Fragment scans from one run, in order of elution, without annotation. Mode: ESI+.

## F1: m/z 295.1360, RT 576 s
59.062/2
88.938/1
114.955/2
116.968/51
134.979/6
152.991/3
195.036/86
237.084/100
295.137/3

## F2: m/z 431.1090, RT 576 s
116.969/17
134.979/3
152.990/3
195.036/74
237.083/100
413.093/1
431.111/15

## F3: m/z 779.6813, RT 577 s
59.064/8
221.044/2
222.051/1
379.288/3
461.302/1
462.295/1
473.335/2
474.333/4
480.309/1
491.339/2
491.413/1
492.347/2
719.580/6
726.619/3
732.586/2
744.623/24
762.635/7
779.680/100

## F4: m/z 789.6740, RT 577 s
184.072/26
185.076/5
490.396/2
492.410/2
518.429/2
521.454/2
522.442/3
544.442/3
549.487/4
549.507/2
550.490/9
574.501/5
576.503/8
578.520/11
704.626/30
754.643/4
772.640/7
789.672/100

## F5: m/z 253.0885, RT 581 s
59.063/42
88.938/2
114.952/2
116.969/64
134.979/6
152.990/2
195.037/100
253.091/10

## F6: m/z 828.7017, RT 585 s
184.074/1
236.235/1
264.269/6
507.435/3
530.528/7
531.440/2
533.450/3
555.436/1
557.462/1
571.462/2
573.485/19
575.499/3
599.503/3
601.512/2
810.763/44
811.680/4
821.665/7
828.697/100

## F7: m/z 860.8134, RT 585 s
59.063/2
195.036/1
313.272/3
547.467/2
549.485/100
551.499/10
561.446/1
573.485/4
575.500/7
577.515/12
587.464/4
589.479/2
601.516/5
603.533/3
615.490/1
843.699/21
860.811/9

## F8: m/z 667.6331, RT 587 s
59.063/21
59.068/5
369.354/13
370.353/18
371.357/4
594.333/2
665.491/2
667.635/100

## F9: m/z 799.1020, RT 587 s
217.017/54
393.042/3
411.045/100
587.044/2
587.060/3
605.070/36
717.639/1
781.098/1
799.098/17

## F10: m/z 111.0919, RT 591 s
54.037/3
55.045/1
56.052/12
70.068/3
81.048/14
83.063/9
95.061/8
96.070/37
101.011/2
111.094/100

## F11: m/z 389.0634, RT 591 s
116.968/25
134.979/4
152.990/2
195.037/100
329.005/1
353.041/1
371.053/19
389.064/8

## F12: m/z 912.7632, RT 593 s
59.064/1
265.251/1
339.287/2
573.495/1
575.502/4
577.518/8
595.468/1
599.501/3
601.516/49
603.532/38
613.475/3
615.497/1
625.519/2
731.573/1
877.727/2
895.733/14
909.824/1
912.763/100

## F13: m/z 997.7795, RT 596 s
116.968/2
165.091/2
184.074/3
195.035/28
196.040/8
429.371/100
430.370/1
430.387/1
445.366/8
446.378/1
487.428/3
503.422/2
824.674/2

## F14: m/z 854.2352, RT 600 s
184.074/3
261.224/2
263.238/2
545.454/17
547.469/33
548.771/6
549.484/22
549.777/59
550.776/8
571.471/20
573.486/30
575.503/7
580.543/3
599.500/28
601.517/10
612.880/4
613.889/30
854.233/100

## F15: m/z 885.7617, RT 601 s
59.063/22
868.716/1
882.803/1
882.842/1
882.900/2
885.753/100

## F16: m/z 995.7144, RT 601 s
116.967/5
195.036/100
647.509/2
648.506/5
649.515/12
650.522/22
696.495/2
696.507/3
759.558/2
801.685/4
845.737/2
849.680/4
850.705/5
875.696/3
885.644/3
885.673/6
978.757/3
978.787/1

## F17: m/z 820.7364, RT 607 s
135.117/1
211.206/2
237.222/3
239.237/1
265.252/4
311.258/1
339.288/1
519.784/1
521.452/100
523.469/10
547.468/75
549.483/100
575.499/82
577.515/28
603.531/33
803.707/11
818.097/4
820.730/73

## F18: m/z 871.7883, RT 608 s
261.221/9
549.485/15
550.488/25
571.469/16
572.472/31
573.484/52
574.488/89
575.499/59
576.503/100
577.516/12
578.519/21
597.484/47
598.488/94
599.501/21
600.504/49
602.518/9
836.715/15
854.725/96

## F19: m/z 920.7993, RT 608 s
263.238/2
293.226/4
311.236/9
313.271/5
337.273/3
573.484/10
575.499/100
577.515/2
599.500/10
601.513/6
621.483/8
623.500/30
625.513/4
647.499/35
649.513/7
885.723/2
903.736/26
917.807/3

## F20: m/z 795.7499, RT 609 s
239.237/1
493.424/2
494.426/3
495.439/38
496.443/58
521.454/53
522.458/100
523.469/23
524.473/44
549.485/34
550.489/76
551.499/6
552.504/12
577.515/17
578.520/50
606.551/2
778.696/4
793.182/2

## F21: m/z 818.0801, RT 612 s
184.074/30
185.077/7
186.077/3
252.266/20
518.524/100
518.549/6
520.472/7
520.546/12
521.466/11
523.467/4
544.535/7
546.574/2
573.491/6
601.515/8
759.583/17
800.782/48
810.780/4

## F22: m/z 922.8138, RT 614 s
269.227/5
287.237/8
313.255/14
337.273/9
339.290/9
573.486/5
575.501/65
599.501/10
601.517/100
603.532/13
623.501/45
625.517/82
627.532/7
649.517/62
651.532/9
887.745/6
905.756/76
919.818/5

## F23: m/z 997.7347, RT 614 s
116.969/6
195.036/100
339.292/2
575.496/6
601.517/8
623.503/4
625.518/6
649.511/6
650.528/4
651.520/2
652.526/3
825.689/1
851.694/2
853.717/2
937.737/4
980.775/2
980.811/1
997.748/80

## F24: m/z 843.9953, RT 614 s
184.073/65
250.252/21
544.541/100
544.567/20
546.553/46
547.474/19
548.564/10
549.493/13
571.456/28
572.570/17
573.500/9
576.506/18
784.576/28
785.567/69
785.613/16
826.767/22
826.804/22
826.852/26

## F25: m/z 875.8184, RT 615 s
573.486/4
574.490/19
575.495/47
576.503/80
577.508/100
578.512/83
579.523/19
580.525/14
599.500/7
600.504/36
601.508/74
602.513/72
603.523/22
604.527/20
840.739/9
857.747/3
858.749/68
872.963/4

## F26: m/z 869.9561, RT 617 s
265.280/25
509.457/57
523.496/90
524.467/45
535.458/29
535.477/23
537.494/59
549.480/69
563.497/40
570.565/54
573.496/34
575.487/61
577.511/34
598.594/100
599.501/35
602.510/21
811.584/48
812.564/32

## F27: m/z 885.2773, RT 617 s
264.270/14
563.503/26
575.490/10
580.827/47
581.832/29
586.586/23
587.508/14
589.526/9
597.493/9
599.496/15
611.499/14
612.885/27
613.887/11
866.833/94
867.738/10
867.825/27
877.719/67
885.284/100

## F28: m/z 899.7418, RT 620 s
339.289/6
575.501/16
576.504/26
577.517/12
578.520/20
598.488/11
599.500/69
600.504/100
601.516/63
602.518/93
603.533/34
604.535/59
625.517/20
626.520/43
628.534/9
864.747/16
882.757/93
896.893/7

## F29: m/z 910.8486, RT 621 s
262.254/11
264.269/9
549.487/23
563.502/35
577.518/17
589.516/56
591.534/14
611.501/22
612.609/17
613.518/12
623.504/14
625.519/13
630.618/19
637.516/15
651.537/8
828.710/65
892.844/100
893.759/33

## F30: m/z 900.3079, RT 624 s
287.236/7
339.289/7
576.504/11
577.515/52
578.520/100
579.523/17
599.499/21
600.503/52
601.512/26
602.518/28
603.530/14
604.535/14
625.515/13
626.519/39
627.527/9
882.759/35
883.761/12
900.306/7

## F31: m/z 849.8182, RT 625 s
239.237/3
263.237/3
265.253/3
313.274/3
547.470/3
548.474/5
549.485/65
550.488/82
551.500/42
552.504/58
575.500/74
576.503/100
577.516/46
578.518/65
603.532/16
604.536/37
832.744/14
847.039/6

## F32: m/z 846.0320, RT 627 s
184.073/15
252.268/13
546.558/100
547.472/10
548.506/7
549.479/26
549.508/7
551.508/10
572.565/17
573.481/19
573.501/9
574.587/26
575.490/15
601.525/16
787.596/39
787.636/7
828.811/31
829.709/9

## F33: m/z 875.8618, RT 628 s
239.238/3
263.238/9
264.241/4
265.253/5
313.274/4
339.290/4
574.489/5
575.499/73
576.502/92
577.514/66
578.517/82
601.515/72
602.518/100
603.535/18
604.534/34
840.747/8
858.757/46
872.974/8

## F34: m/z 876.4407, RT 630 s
263.237/3
264.240/2
265.251/3
574.487/3
575.501/43
576.504/100
577.510/83
578.519/86
579.523/48
601.516/37
602.519/98
603.523/62
604.534/12
605.536/9
841.745/2
858.756/8
859.760/15
873.979/2

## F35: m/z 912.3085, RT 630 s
264.270/1
591.532/2
606.846/2
607.851/22
608.858/26
609.863/25
610.869/17
611.875/13
612.603/1
612.883/6
613.522/1
613.889/3
614.615/1
894.853/6
895.781/1
909.379/1
912.311/100

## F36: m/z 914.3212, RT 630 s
264.269/1
608.859/4
609.863/35
610.870/41
611.877/32
612.883/17
613.888/8
614.892/1
615.622/1
895.865/4
896.862/1
911.387/1
914.323/100

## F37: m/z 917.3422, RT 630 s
610.885/2
611.876/14
612.882/100
613.890/70
614.893/9
914.395/2
917.339/99

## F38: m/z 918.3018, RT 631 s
611.894/3
612.883/22
613.888/100
614.895/21
615.898/1
915.401/1

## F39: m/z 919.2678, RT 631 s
612.882/6
613.890/68
614.894/100
615.896/8
916.407/1
919.268/1

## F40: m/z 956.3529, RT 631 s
59.062/6
100.113/2
184.074/1
379.270/1
575.495/2
577.531/1
602.521/2
608.571/2
654.543/2
655.572/1
762.584/1
953.252/1
956.357/100

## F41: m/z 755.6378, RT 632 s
59.062/21
135.106/3
147.115/7
161.138/2
175.156/2
201.164/2
203.182/2
233.226/3
243.215/4
247.238/4
259.244/4
273.255/5
285.261/3
287.276/14
369.350/48
538.527/2
670.561/5
755.643/100

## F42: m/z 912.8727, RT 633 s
264.269/16
551.501/17
565.517/9
591.533/38
608.857/9
609.865/12
610.872/9
611.879/5
613.517/12
614.622/17
615.530/5
625.517/12
630.617/12
632.630/29
639.534/6
830.724/12
894.859/100
895.766/15

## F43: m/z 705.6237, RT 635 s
59.063/33
147.119/4
161.129/11
175.161/12
179.180/3
184.074/14
185.080/2
189.162/6
229.192/2
233.221/3
233.236/7
243.202/2
245.219/12
247.240/5
273.254/21
287.271/21
369.351/100
705.614/94

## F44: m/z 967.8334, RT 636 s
59.064/5
577.532/1
601.500/1
603.545/1
605.539/1
627.534/2
629.561/1
645.529/1
653.531/1
653.561/1
856.746/1
881.757/1
882.757/23
885.753/1
908.685/1
923.753/1
931.733/1
967.837/100

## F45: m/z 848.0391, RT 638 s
547.476/16
548.479/10
549.489/100
550.493/43
551.510/30
573.479/15
574.490/59
574.586/17
575.511/89
576.492/14
577.519/24
602.533/7
603.521/6
603.538/10
789.631/12
830.721/10
830.750/13
830.816/8

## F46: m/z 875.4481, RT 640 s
239.235/2
263.237/5
265.253/3
319.260/2
339.289/2
552.508/2
574.482/2
575.501/85
576.504/86
576.566/2
577.514/75
578.520/75
601.513/74
602.518/100
603.527/13
604.535/13
857.773/4
858.754/14

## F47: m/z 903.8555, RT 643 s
265.253/2
339.290/1
575.501/1
576.504/3
577.514/3
578.521/5
580.535/1
601.517/19
602.521/36
603.533/59
604.536/100
605.549/16
606.552/31
629.549/4
630.551/10
868.775/2
886.789/13
900.919/2

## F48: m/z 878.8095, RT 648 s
239.237/3
265.253/4
267.268/2
313.273/2
341.304/2
551.501/10
575.666/2
577.514/94
578.522/6
579.529/88
603.609/2
604.534/4
605.546/100
607.560/2
861.785/6
875.989/5
878.809/76

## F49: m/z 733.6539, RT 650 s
59.064/30
184.075/13
185.076/3
195.034/1
369.357/3
627.926/1
733.657/100

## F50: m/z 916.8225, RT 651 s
264.269/2
575.504/2
577.517/2
591.532/3
601.519/3
603.528/22
605.544/5
614.621/3
615.531/5
617.547/27
619.561/7
629.549/4
631.565/4
634.649/2
643.562/3
898.886/24
899.801/3
916.827/100

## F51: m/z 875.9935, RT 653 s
263.234/3
313.279/3
369.350/7
574.594/7
575.499/55
576.505/88
576.599/4
577.517/63
578.519/77
579.525/4
580.534/3
601.517/43
602.520/100
602.621/12
603.531/21
604.532/10
858.761/20
858.857/11

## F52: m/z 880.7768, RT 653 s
265.254/1
266.257/1
267.267/1
551.502/4
552.505/2
553.508/2
577.517/28
578.521/83
579.525/99
580.536/76
581.539/77
605.548/26
606.552/87
607.555/100
608.567/1
609.571/1
863.793/5
877.990/4

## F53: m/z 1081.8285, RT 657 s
116.970/4
184.075/3
195.036/88
369.352/2
370.357/2
371.360/1
986.782/1
1021.955/2
1081.834/100

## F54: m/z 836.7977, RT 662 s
184.073/2
535.508/3
537.520/43
549.486/3
551.500/5
563.535/100
565.551/7
577.515/14
579.532/1
591.566/5
819.773/13
836.799/53

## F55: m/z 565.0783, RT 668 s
116.967/2
159.012/1
195.035/25
268.951/3
286.961/1
310.995/5
329.007/14
353.044/2
371.054/100
565.083/12

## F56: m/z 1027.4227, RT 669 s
225.204/2
616.932/2
633.896/3
633.924/8
633.948/3
634.933/100
635.940/18
760.007/10
760.037/6
902.345/8
1027.432/97

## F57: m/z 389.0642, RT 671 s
116.968/25
134.979/4
152.988/2
195.036/100
329.007/1
371.053/21
389.064/6

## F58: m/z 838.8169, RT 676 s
184.074/2
410.219/1
537.518/25
551.499/9
565.553/100
565.595/3
579.531/8
593.564/1
593.589/2
655.628/2
761.495/2
773.531/1
778.595/3
779.604/3
780.556/1
791.551/1
821.791/14
838.817/38

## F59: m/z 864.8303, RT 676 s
537.521/1
563.536/20
565.551/59
577.514/15
579.536/3
591.567/100
593.580/4
605.553/3
619.594/4
647.623/2
806.557/1
847.805/15
864.830/62

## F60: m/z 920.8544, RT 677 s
369.350/3
551.502/3
577.515/5
579.532/2
591.533/2
605.539/4
607.561/5
619.561/12
621.578/10
623.579/1
629.539/2
633.577/3
647.591/13
649.597/12
661.610/3
675.626/2
913.810/13
920.851/100

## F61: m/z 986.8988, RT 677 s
575.498/1
577.504/1
577.528/1
601.515/2
603.533/16
605.537/1
659.607/1
664.641/1
687.628/34
689.633/3
713.636/3
715.652/1
913.797/4
913.835/1
969.863/3
983.726/1
983.753/1
986.904/100

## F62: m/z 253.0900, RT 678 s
59.063/39
88.938/2
114.952/2
116.968/65
134.979/6
152.989/2
193.001/1
195.036/100
253.089/12

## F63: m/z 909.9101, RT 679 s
267.267/1
579.531/1
580.535/2
606.610/1
607.564/68
608.567/100
635.596/1
636.599/3

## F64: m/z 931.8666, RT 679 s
59.063/5
267.270/8
268.269/2
279.089/5
579.531/3
604.530/5
605.650/2
607.559/79
608.529/2
608.566/100
611.784/3
631.582/10
632.576/13
635.599/3
636.604/4
658.578/5
672.629/9
931.861/91

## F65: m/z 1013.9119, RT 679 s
59.063/1
122.081/11
123.088/2
602.509/4
602.526/4
604.550/6
630.549/1
713.623/8
714.636/1
714.659/6
716.671/3
819.587/6
931.785/12
996.883/6
1013.918/100

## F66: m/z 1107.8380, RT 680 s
217.017/6
629.551/2
739.585/1
913.811/100
1089.922/1
1090.973/1
1107.837/62

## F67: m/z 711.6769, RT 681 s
59.063/52
195.031/1
365.323/1
369.346/4
369.362/3
551.028/1
676.630/1
711.669/100

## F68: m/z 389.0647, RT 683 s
116.968/25
134.979/4
152.989/2
195.036/100
329.006/2
371.054/18
389.066/6

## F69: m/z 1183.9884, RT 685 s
165.090/1
429.370/95
430.377/3
445.365/28
488.432/1
503.420/2
504.428/1
1125.934/2
1183.984/100

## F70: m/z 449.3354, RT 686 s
59.063/100
104.993/1
116.963/2
195.036/16
196.038/2
239.001/6
253.108/3
255.096/7
255.128/4
255.167/3
285.072/4
371.061/2
388.914/2
391.072/4

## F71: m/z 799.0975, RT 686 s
217.018/55
393.034/3
411.045/100
587.063/4
605.073/32
799.096/11

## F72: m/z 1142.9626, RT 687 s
369.365/2
429.371/100
445.367/30
689.657/1
757.559/1
948.855/2
1107.942/3
1125.953/12

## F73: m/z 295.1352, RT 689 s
59.063/1
114.953/1
116.968/50
134.979/6
152.990/2
195.036/95
196.040/1
237.083/100
295.135/5

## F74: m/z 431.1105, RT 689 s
116.969/15
134.979/4
152.988/1
195.036/70
237.083/100
431.110/9

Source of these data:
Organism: Homo sapiens
Material: fasted plasma
Clinical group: bipolar disorder (type I)
Method: positive mode QTOF
Dataset: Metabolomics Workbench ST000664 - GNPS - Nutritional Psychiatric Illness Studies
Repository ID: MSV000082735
